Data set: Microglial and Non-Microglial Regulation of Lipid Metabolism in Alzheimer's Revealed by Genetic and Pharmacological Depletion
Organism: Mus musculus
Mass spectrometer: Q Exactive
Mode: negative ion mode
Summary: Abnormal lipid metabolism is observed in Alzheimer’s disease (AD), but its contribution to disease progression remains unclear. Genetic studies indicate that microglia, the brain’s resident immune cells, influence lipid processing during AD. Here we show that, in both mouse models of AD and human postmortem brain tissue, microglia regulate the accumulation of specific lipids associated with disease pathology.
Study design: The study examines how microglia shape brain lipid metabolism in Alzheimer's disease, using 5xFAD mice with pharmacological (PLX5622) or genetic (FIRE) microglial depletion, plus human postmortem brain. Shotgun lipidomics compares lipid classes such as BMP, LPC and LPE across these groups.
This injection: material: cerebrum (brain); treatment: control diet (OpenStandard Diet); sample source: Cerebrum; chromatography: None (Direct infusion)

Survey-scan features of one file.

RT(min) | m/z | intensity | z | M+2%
2.69 | 650.401 | 1.1e4 | - | -
2.69 | 728.902 | 1.1e4 | - | -
2.69 | 817.932 | 1.5e4 | - | -
2.69 | 745.555 | 1.0e4 | - | -
2.69 | 613.090 | 9.8e3 | - | -
2.69 | 759.433 | 9.8e3 | - | -
2.70 | 866.500 | 1.3e4 | - | -
2.70 | 615.193 | 1.1e4 | - | -
2.70 | 658.442 | 9.2e3 | - | -
2.71 | 780.528 | 1.3e4 | - | -
2.71 | 940.946 | 1.2e4 | - | -
2.71 | 895.333 | 1.2e4 | - | -
2.71 | 736.985 | 1.2e4 | - | -
2.71 | 622.289 | 1.1e4 | - | -
2.71 | 807.548 | 9.8e3 | - | -
2.71 | 786.563 | 9.8e3 | - | -
2.71 | 783.929 | 9.2e3 | - | -
2.72 | 833.927 | 1.2e4 | - | -
2.72 | 940.925 | 8.7e3 | - | -
2.74 | 724.985 | 1.2e4 | - | -
2.74 | 734.487 | 1.2e4 | - | -
2.74 | 678.906 | 1.2e4 | - | -
2.74 | 958.789 | 1.2e4 | - | -
2.74 | 692.529 | 1.0e4 | - | -
2.74 | 583.289 | 1.0e4 | - | -
2.74 | 918.945 | 1.0e4 | - | -
2.74 | 758.531 | 9.9e3 | - | -
2.74 | 842.588 | 9.4e3 | - | -
2.74 | 820.947 | 8.1e3 | - | -
2.75 | 751.000 | 1.4e4 | - | -
2.75 | 681.354 | 1.4e4 | - | -
2.75 | 847.641 | 1.3e4 | - | -
2.75 | 808.509 | 1.2e4 | - | -
2.75 | 766.513 | 1.1e4 | - | -
2.75 | 695.359 | 1.0e4 | - | -
2.75 | 727.001 | 1.0e4 | - | -
2.75 | 691.455 | 1.0e4 | - | -
2.75 | 766.311 | 1.0e4 | - | -
2.75 | 772.984 | 9.6e3 | - | -
2.76 | 750.933 | 1.3e4 | - | -
2.76 | 659.447 | 9.0e3 | - | -
2.76 | 662.431 | 1.2e4 | - | -
2.76 | 760.985 | 1.1e4 | - | -
2.76 | 805.518 | 1.1e4 | - | -
2.76 | 683.324 | 1.0e4 | - | -
2.76 | 838.536 | 8.6e3 | - | -
2.77 | 640.290 | 1.3e4 | - | -
2.77 | 942.419 | 1.3e4 | - | -
2.77 | 629.489 | 1.3e4 | - | -
2.77 | 669.345 | 1.3e4 | - | -
2.77 | 594.961 | 1.2e4 | - | -
2.77 | 796.558 | 1.2e4 | - | -
2.77 | 813.542 | 1.1e4 | - | -
2.77 | 833.551 | 1.1e4 | - | -
2.77 | 645.910 | 1.0e4 | - | -
2.77 | 679.504 | 9.7e3 | - | -
2.78 | 690.462 | 1.3e4 | - | -
2.79 | 598.495 | 1.1e4 | - | -
2.79 | 745.555 | 1.1e4 | - | -
2.79 | 786.391 | 1.1e4 | - | -
2.79 | 582.295 | 8.7e3 | - | -
2.82 | 893.427 | 1.4e4 | - | -
2.83 | 600.427 | 1.1e4 | - | -
2.83 | 861.942 | 1.1e4 | - | -
2.83 | 595.913 | 1.1e4 | - | -
2.83 | 810.436 | 1.2e4 | - | -
2.83 | 974.932 | 1.1e4 | - | -
2.83 | 857.928 | 8.5e3 | - | -
2.84 | 791.936 | 2.0e4 | - | -
2.84 | 619.398 | 1.1e4 | - | -
2.84 | 789.524 | 1.1e4 | - | -
2.84 | 944.938 | 1.0e4 | - | -
2.84 | 657.520 | 8.7e3 | - | -
2.84 | 622.289 | 8.5e3 | - | -
2.84 | 911.939 | 8.1e3 | - | -
2.85 | 750.933 | 1.7e4 | - | -
2.85 | 842.948 | 1.7e4 | - | -
2.85 | 977.930 | 1.2e4 | - | -
2.85 | 571.347 | 1.0e4 | - | -
2.85 | 595.231 | 9.8e3 | - | -
2.85 | 778.899 | 8.5e3 | - | -
2.86 | 712.438 | 9.9e3 | - | -
2.86 | 575.282 | 8.7e3 | - | -
2.87 | 957.921 | 1.1e4 | - | -
2.87 | 607.359 | 9.5e3 | - | -
2.89 | 556.315 | 1.1e4 | - | -
2.89 | 895.334 | 9.8e3 | - | -
2.89 | 779.576 | 8.9e3 | - | -
2.89 | 726.499 | 1.4e4 | - | -
2.89 | 583.289 | 1.3e4 | - | -
2.89 | 865.562 | 1.3e4 | - | -
2.89 | 793.505 | 1.2e4 | - | -
2.89 | 760.984 | 1.2e4 | - | -
2.89 | 558.383 | 9.7e3 | - | -
2.90 | 650.940 | 1.3e4 | - | -
2.90 | 874.955 | 1.3e4 | - | -
2.90 | 699.494 | 1.3e4 | - | -
2.90 | 683.324 | 1.2e4 | - | -
2.90 | 629.489 | 1.2e4 | - | -
2.90 | 627.281 | 1.1e4 | - | -
2.90 | 824.958 | 1.0e4 | - | -
2.91 | 759.434 | 9.6e3 | - | -
2.91 | 780.528 | 8.6e3 | - | -
2.91 | 883.923 | 7.1e3 | - | -
2.91 | 826.954 | 6.4e3 | - | -
2.92 | 940.826 | 1.2e4 | - | -
2.92 | 901.542 | 8.6e3 | - | -
2.93 | 959.922 | 1.5e4 | - | -
2.93 | 566.952 | 7.8e3 | - | -
2.94 | 577.453 | 1.8e4 | - | -
2.94 | 780.948 | 1.8e4 | - | -
2.94 | 820.947 | 1.7e4 | - | -
2.94 | 804.536 | 1.7e4 | - | -
2.94 | 804.952 | 1.5e4 | - | -
2.94 | 937.938 | 1.3e4 | - | -
2.94 | 736.985 | 1.3e4 | - | -
2.94 | 942.942 | 1.3e4 | - | -
2.94 | 679.504 | 1.2e4 | - | -
2.94 | 644.957 | 1.2e4 | - | -
2.94 | 594.238 | 1.0e4 | - | -
2.95 | 702.469 | 2.0e4 | - | -
2.95 | 598.494 | 1.4e4 | - | -
2.95 | 625.292 | 1.3e4 | - | -
2.95 | 569.198 | 1.3e4 | - | -
2.95 | 684.942 | 1.0e4 | - | -
2.95 | 924.931 | 1.0e4 | - | -
2.95 | 943.423 | 1.0e4 | - | -
2.95 | 911.938 | 1.0e4 | - | -
2.95 | 838.536 | 1.0e4 | - | -
2.95 | 607.223 | 9.0e3 | - | -
2.95 | 760.484 | 8.7e3 | - | -
2.95 | 713.371 | 8.6e3 | - | -
2.95 | 641.294 | 8.4e3 | - | -
2.96 | 957.921 | 9.6e3 | - | -
2.96 | 892.424 | 1.1e4 | - | -
2.96 | 662.431 | 1.0e4 | - | -
2.96 | 840.952 | 8.2e3 | - | -
2.97 | 635.339 | 1.3e4 | - | -
2.97 | 612.097 | 9.9e3 | - | -
2.97 | 818.527 | 8.4e3 | - | -
2.97 | 715.372 | 8.2e3 | - | -
2.99 | 879.497 | 1.2e4 | - | -
2.99 | 748.985 | 1.1e4 | - | -
2.99 | 724.483 | 1.1e4 | - | -
2.99 | 735.479 | 1.1e4 | - | -
2.99 | 833.550 | 1.0e4 | - | -
2.99 | 971.765 | 1.0e4 | - | -
2.99 | 558.383 | 1.0e4 | - | -
2.99 | 818.581 | 9.3e3 | - | -
2.99 | 943.801 | 8.9e3 | - | -
2.99 | 658.443 | 8.5e3 | - | -
2.99 | 876.620 | 8.5e3 | - | -
2.99 | 828.509 | 7.8e3 | - | -
3.00 | 958.937 | 1.2e4 | - | -
3.01 | 728.009 | 1.5e4 | - | -
3.01 | 683.468 | 1.2e4 | - | -
3.01 | 779.576 | 1.2e4 | - | -
3.01 | 605.227 | 1.1e4 | - | -
3.01 | 629.489 | 1.0e4 | - | -
3.01 | 619.398 | 9.4e3 | - | -
3.01 | 650.401 | 8.3e3 | - | -
3.01 | 802.557 | 8.2e3 | - | -
3.01 | 772.985 | 8.1e3 | - | -
3.01 | 832.604 | 7.9e3 | - | -
3.02 | 661.544 | 8.1e3 | - | -
3.03 | 920.942 | 9.4e3 | - | -
3.03 | 556.315 | 9.1e3 | - | -
3.03 | 721.500 | 8.3e3 | - | -
3.03 | 792.952 | 1.3e4 | - | -
3.03 | 651.384 | 1.1e4 | - | -
3.03 | 813.541 | 1.1e4 | - | -
3.03 | 570.963 | 9.9e3 | - | -
3.03 | 901.542 | 9.9e3 | - | -
3.03 | 805.518 | 8.0e3 | - | -
3.03 | 704.958 | 7.9e3 | - | -
3.04 | 739.507 | 1.7e4 | - | -
3.04 | 750.498 | 1.6e4 | - | -
3.04 | 840.563 | 1.2e4 | - | -
3.04 | 575.955 | 1.1e4 | - | -
3.04 | 942.420 | 1.1e4 | - | -
3.04 | 724.985 | 1.1e4 | - | -
3.04 | 784.546 | 1.1e4 | - | -
3.04 | 613.090 | 9.2e3 | - | -
3.05 | 602.507 | 9.8e3 | - | -
3.05 | 663.424 | 9.0e3 | - | -
3.05 | 629.278 | 8.3e3 | - | -
3.07 | 838.536 | 1.0e4 | - | -
3.07 | 811.543 | 8.6e3 | - | -
3.08 | 771.528 | 1.6e4 | - | -
3.08 | 824.935 | 1.3e4 | - | -
3.08 | 727.507 | 1.3e4 | - | -
3.08 | 761.993 | 1.3e4 | - | -
3.08 | 760.485 | 1.1e4 | - | -
3.08 | 603.270 | 1.0e4 | - | -
3.08 | 784.503 | 1.0e4 | - | -
3.08 | 623.283 | 9.6e3 | - | -
3.08 | 911.939 | 9.2e3 | - | -
3.08 | 767.562 | 8.9e3 | - | -
3.08 | 551.954 | 8.7e3 | - | -
3.08 | 735.478 | 8.5e3 | - | -
3.08 | 713.271 | 7.9e3 | - | -
3.09 | 700.937 | 1.1e4 | - | -
3.09 | 745.555 | 1.1e4 | - | -
3.09 | 618.404 | 1.1e4 | - | -
3.09 | 669.344 | 1.1e4 | - | -
3.09 | 604.253 | 1.0e4 | - | -
3.10 | 807.547 | 1.0e4 | - | -
3.10 | 857.928 | 1.0e4 | - | -
3.10 | 767.935 | 1.4e4 | - | -
3.10 | 874.929 | 1.1e4 | - | -
3.10 | 726.499 | 1.0e4 | - | -
3.10 | 692.529 | 9.5e3 | - | -
3.10 | 973.834 | 8.7e3 | - | -
3.10 | 872.838 | 7.1e3 | - | -
3.11 | 726.426 | 1.5e4 | - | -
3.11 | 619.398 | 1.2e4 | - | -
3.11 | 582.276 | 1.2e4 | - | -
3.11 | 800.930 | 9.3e3 | - | -
3.12 | 766.514 | 1.1e4 | - | -
3.12 | 833.550 | 9.3e3 | - | -
3.12 | 846.656 | 8.5e3 | - | -
3.12 | 748.985 | 8.3e3 | - | -
3.13 | 749.478 | 1.9e4 | - | -
3.13 | 986.933 | 1.5e4 | - | -
3.13 | 724.264 | 1.5e4 | - | -
3.13 | 806.495 | 1.4e4 | - | -
3.13 | 649.277 | 1.4e4 | - | -
3.13 | 880.509 | 1.3e4 | - | -
3.13 | 798.482 | 1.3e4 | - | -
3.13 | 574.378 | 1.2e4 | - | -
3.13 | 806.589 | 1.1e4 | - | -
3.13 | 769.500 | 1.1e4 | - | -
3.13 | 731.521 | 1.0e4 | - | -
3.13 | 766.311 | 1.0e4 | - | -
3.13 | 802.557 | 1.0e4 | - | -
3.13 | 780.528 | 9.7e3 | - | -
3.13 | 887.608 | 9.0e3 | - | -
3.13 | 644.957 | 8.8e3 | - | -
3.13 | 974.932 | 8.5e3 | - | -
3.13 | 944.937 | 7.5e3 | - | -
3.13 | 876.620 | 7.5e3 | - | -
3.14 | 659.536 | 1.3e4 | - | -
3.14 | 691.454 | 1.1e4 | - | -
3.14 | 818.527 | 1.1e4 | - | -
3.14 | 837.620 | 1.1e4 | - | -
3.14 | 683.468 | 9.7e3 | - | -
3.14 | 701.529 | 9.4e3 | - | -
3.14 | 943.800 | 9.1e3 | - | -
3.14 | 773.491 | 8.7e3 | - | -
3.15 | 942.942 | 1.1e4 | - | -
3.17 | 984.936 | 1.2e4 | - | -
3.17 | 884.942 | 1.1e4 | - | -
3.17 | 957.921 | 1.1e4 | - | -
3.18 | 618.404 | 1.1e4 | - | -
3.18 | 719.467 | 9.6e3 | - | -
3.18 | 752.846 | 8.3e3 | - | -
3.19 | 661.544 | 9.0e3 | - | -
3.19 | 602.017 | 6.6e3 | - | -
3.20 | 742.421 | 9.4e3 | - | -
3.20 | 789.524 | 8.8e3 | - | -
3.21 | 959.922 | 1.4e4 | - | -
3.21 | 710.444 | 1.2e4 | - | -
3.22 | 874.954 | 1.2e4 | - | -
3.22 | 629.489 | 1.1e4 | - | -
3.22 | 724.483 | 1.0e4 | - | -
3.22 | 786.562 | 8.4e3 | - | -
3.23 | 739.001 | 1.1e4 | - | -
3.24 | 943.422 | 1.0e4 | - | -
3.24 | 769.389 | 1.8e4 | - | -
3.24 | 681.354 | 1.4e4 | - | -
3.24 | 864.647 | 1.2e4 | - | -
3.24 | 598.494 | 1.2e4 | - | -
3.24 | 679.504 | 9.6e3 | - | -
3.24 | 594.238 | 9.5e3 | - | -
3.24 | 958.788 | 9.4e3 | - | -
3.24 | 717.524 | 9.3e3 | - | -
3.24 | 703.472 | 8.9e3 | - | -
3.24 | 583.288 | 8.6e3 | - | -
3.24 | 742.955 | 6.9e3 | - | -
3.24 | 818.580 | 6.9e3 | - | -
3.25 | 658.937 | 1.9e4 | - | -
3.25 | 554.951 | 1.2e4 | - | -
3.25 | 695.359 | 1.1e4 | - | -
3.25 | 986.913 | 1.1e4 | - | -
3.25 | 887.607 | 1.0e4 | - | -
3.25 | 895.334 | 9.5e3 | - | -
3.25 | 595.231 | 9.3e3 | - | -
3.25 | 820.947 | 9.1e3 | - | -
3.25 | 602.507 | 8.3e3 | - | -
3.25 | 806.589 | 8.3e3 | - | -
3.25 | 872.838 | 8.1e3 | - | -
3.25 | 713.270 | 7.4e3 | - | -
3.26 | 803.516 | 1.2e4 | - | -
3.26 | 734.487 | 1.2e4 | - | -
3.26 | 709.340 | 1.2e4 | - | -
3.26 | 769.500 | 1.0e4 | - | -
3.26 | 566.951 | 7.2e3 | - | -
3.27 | 749.493 | 1.8e4 | - | -
3.27 | 784.950 | 1.8e4 | - | -
3.27 | 884.942 | 1.6e4 | - | -
3.27 | 918.945 | 1.5e4 | - | -
3.27 | 710.444 | 1.5e4 | - | -
3.27 | 740.940 | 1.4e4 | - | -
3.27 | 575.955 | 1.3e4 | - | -
3.27 | 588.954 | 1.2e4 | - | -
3.27 | 833.550 | 1.2e4 | - | -
3.27 | 863.430 | 1.0e4 | - | -
3.27 | 750.933 | 9.7e3 | - | -
3.27 | 784.546 | 9.5e3 | - | -
3.27 | 813.541 | 9.3e3 | - | -
3.27 | 663.424 | 9.1e3 | - | -
3.27 | 797.438 | 8.5e3 | - | -
3.29 | 582.275 | 1.0e4 | - | -
3.30 | 961.936 | 1.2e4 | - | -
3.30 | 727.507 | 1.1e4 | - | -
3.30 | 613.090 | 1.1e4 | - | -
3.30 | 874.930 | 9.5e3 | - | -
3.30 | 619.398 | 8.7e3 | - | -
3.31 | 796.559 | 1.4e4 | - | -
3.31 | 832.604 | 9.5e3 | - | -
3.31 | 849.638 | 1.5e4 | - | -
3.31 | 745.555 | 1.4e4 | - | -
3.31 | 794.566 | 1.3e4 | - | -
3.31 | 942.419 | 1.1e4 | - | -
3.31 | 943.800 | 1.1e4 | - | -
3.31 | 814.558 | 1.1e4 | - | -
3.31 | 779.576 | 9.9e3 | - | -
3.31 | 846.656 | 9.4e3 | - | -
3.31 | 559.377 | 9.3e3 | - | -
3.31 | 973.834 | 9.0e3 | - | -
3.32 | 804.536 | 1.2e4 | - | -
3.32 | 834.581 | 8.3e3 | - | -
3.33 | 791.937 | 1.2e4 | - | -
3.33 | 683.324 | 1.2e4 | - | -
3.33 | 780.528 | 1.2e4 | - | -
3.33 | 756.419 | 8.7e3 | - | -
3.33 | 602.507 | 8.6e3 | - | -
3.33 | 871.947 | 8.0e3 | - | -
3.34 | 739.001 | 1.1e4 | - | -
3.34 | 612.097 | 1.1e4 | - | -
3.34 | 556.315 | 1.1e4 | - | -
3.34 | 615.193 | 1.0e4 | - | -
3.34 | 958.789 | 1.0e4 | - | -
3.34 | 920.942 | 9.4e3 | - | -
3.34 | 895.333 | 7.2e3 | - | -
3.35 | 957.921 | 1.2e4 | - | -
3.35 | 558.383 | 1.1e4 | - | -
3.35 | 727.429 | 9.0e3 | - | -
3.35 | 719.467 | 8.5e3 | - | -
3.37 | 748.473 | 1.8e4 | - | -
3.37 | 748.985 | 1.0e4 | - | -
3.37 | 658.948 | 1.3e4 | - | -
3.37 | 940.946 | 1.2e4 | - | -
3.38 | 796.559 | 1.5e4 | - | -
3.38 | 761.514 | 1.3e4 | - | -
3.38 | 584.962 | 1.2e4 | - | -
3.38 | 751.000 | 9.5e3 | - | -
3.38 | 629.278 | 9.5e3 | - | -
3.38 | 821.563 | 9.0e3 | - | -
3.38 | 656.941 | 9.0e3 | - | -
3.38 | 935.943 | 8.5e3 | - | -
3.38 | 566.236 | 8.2e3 | - | -
3.39 | 788.521 | 1.8e4 | - | -
3.39 | 702.962 | 1.7e4 | - | -
3.39 | 726.426 | 1.5e4 | - | -
3.39 | 984.935 | 1.2e4 | - | -
3.39 | 594.238 | 1.2e4 | - | -
3.39 | 570.963 | 1.1e4 | - | -
3.39 | 740.939 | 9.6e3 | - | -
3.39 | 724.483 | 9.6e3 | - | -
3.39 | 862.632 | 9.0e3 | - | -
3.39 | 810.436 | 8.6e3 | - | -
3.39 | 713.371 | 8.5e3 | - | -
3.39 | 758.531 | 8.4e3 | - | -
3.39 | 969.943 | 7.4e3 | - | -
3.40 | 683.468 | 1.1e4 | - | -
3.40 | 971.765 | 1.1e4 | - | -
3.40 | 736.485 | 1.1e4 | 2 | -
3.40 | 659.535 | 1.1e4 | - | -
3.40 | 699.494 | 1.0e4 | - | -
3.40 | 604.253 | 9.0e3 | - | -
3.40 | 821.854 | 8.9e3 | - | -
3.40 | 661.544 | 7.6e3 | - | -
3.41 | 958.938 | 1.4e4 | - | -
3.41 | 594.960 | 9.2e3 | - | -
3.41 | 940.826 | 9.2e3 | - | -
3.41 | 607.359 | 7.7e3 | - | -
3.42 | 644.957 | 1.0e4 | - | -
3.42 | 602.017 | 8.3e3 | - | -
3.42 | 603.270 | 8.0e3 | - | -
3.43 | 827.516 | 1.7e4 | - | -
3.43 | 832.605 | 1.0e4 | - | -
3.43 | 895.334 | 8.8e3 | - | -
3.43 | 820.511 | 8.4e3 | - | -
3.43 | 627.281 | 7.8e3 | - | -
3.43 | 767.305 | 7.6e3 | - | -
3.43 | 840.951 | 7.0e3 | - | -
3.44 | 806.589 | 1.2e4 | - | -
3.44 | 958.789 | 1.0e4 | - | -
3.44 | 813.540 | 9.6e3 | - | -
